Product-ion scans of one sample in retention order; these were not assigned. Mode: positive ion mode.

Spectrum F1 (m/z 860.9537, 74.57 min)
842.2084 2
843.1826 23
844.0752 100

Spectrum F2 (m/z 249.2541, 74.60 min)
118.1229 40
132.1385 100

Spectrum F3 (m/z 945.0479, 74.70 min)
225.1531 2
675.9076 3
885.0620 3
886.0269 3
887.0573 3
899.1400 2
908.9135 3
910.0299 6
926.0284 6
927.1874 33
928.0984 100

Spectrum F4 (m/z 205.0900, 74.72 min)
95.1115 12
109.1202 18
111.1423 21
119.0317 8
135.1684 36
145.1458 11
146.8857 37
149.1140 100
152.0533 5
159.1722 69
162.1908 29
188.2083 16

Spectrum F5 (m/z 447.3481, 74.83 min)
85.0724 11
99.0762 10
141.0780 58
149.0166 5
289.0874 100
307.1783 35
429.4046 3
431.1813 6

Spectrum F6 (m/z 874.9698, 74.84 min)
562.7711 7
563.7615 5
575.5662 3
577.6876 4
590.7676 5
601.5742 5
603.7003 3
618.7947 4
814.8018 3
815.7064 3
856.2765 5
857.1682 50
858.0668 100

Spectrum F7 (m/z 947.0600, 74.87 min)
885.3428 2
887.0083 5
912.0907 3
928.0676 3
928.9965 17
930.1182 100

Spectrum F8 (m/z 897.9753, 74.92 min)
463.6543 7
603.8350 8
645.8177 8
687.9283 7
715.8987 7
729.9237 8
743.9609 7
757.9569 9
814.0488 9
839.8719 7
842.0844 15
871.0935 25
880.0466 100
880.9586 12

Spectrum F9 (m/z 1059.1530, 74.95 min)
406.4642 5
437.6771 6
470.6852 5
837.9769 7
983.3270 12
997.5510 7
999.1355 22
1004.2859 7
1006.2736 14
1023.3499 6
1024.3875 39
1029.2570 5
1041.1908 80
1042.3079 100

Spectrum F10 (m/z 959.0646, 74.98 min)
772.4624 3
808.4152 3
861.1152 4
899.0233 8
899.9989 3
900.9480 7
902.1224 4
917.1508 3
924.0508 28
925.1387 6
927.2069 3
940.4546 8
941.2015 51
942.1343 100

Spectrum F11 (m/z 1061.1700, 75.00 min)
97.9884 77
109.1456 83
129.0396 89
149.1312 68
161.0677 89
239.2047 74
272.3216 84
296.9088 83
317.7896 84
632.0739 72
670.5837 80
733.0617 95
749.3119 76
1043.0762 100

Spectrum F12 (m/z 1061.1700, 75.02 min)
477.4225 3
647.7668 4
946.1532 2
975.2203 3
985.4851 3
1003.3159 3
1006.1589 9
1017.2073 3
1025.3500 5
1026.2898 7
1032.2468 2
1043.2214 100
1044.2196 17
1045.0740 2

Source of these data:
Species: Homo sapiens
Instrument: LTQ Orbitrap Velos
Study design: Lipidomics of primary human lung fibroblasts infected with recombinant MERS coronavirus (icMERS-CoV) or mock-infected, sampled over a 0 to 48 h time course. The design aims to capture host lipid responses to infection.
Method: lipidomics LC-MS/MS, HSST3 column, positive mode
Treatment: icMERS-CoV infection
Time: 12 h
Material: primary lung fibroblasts
Data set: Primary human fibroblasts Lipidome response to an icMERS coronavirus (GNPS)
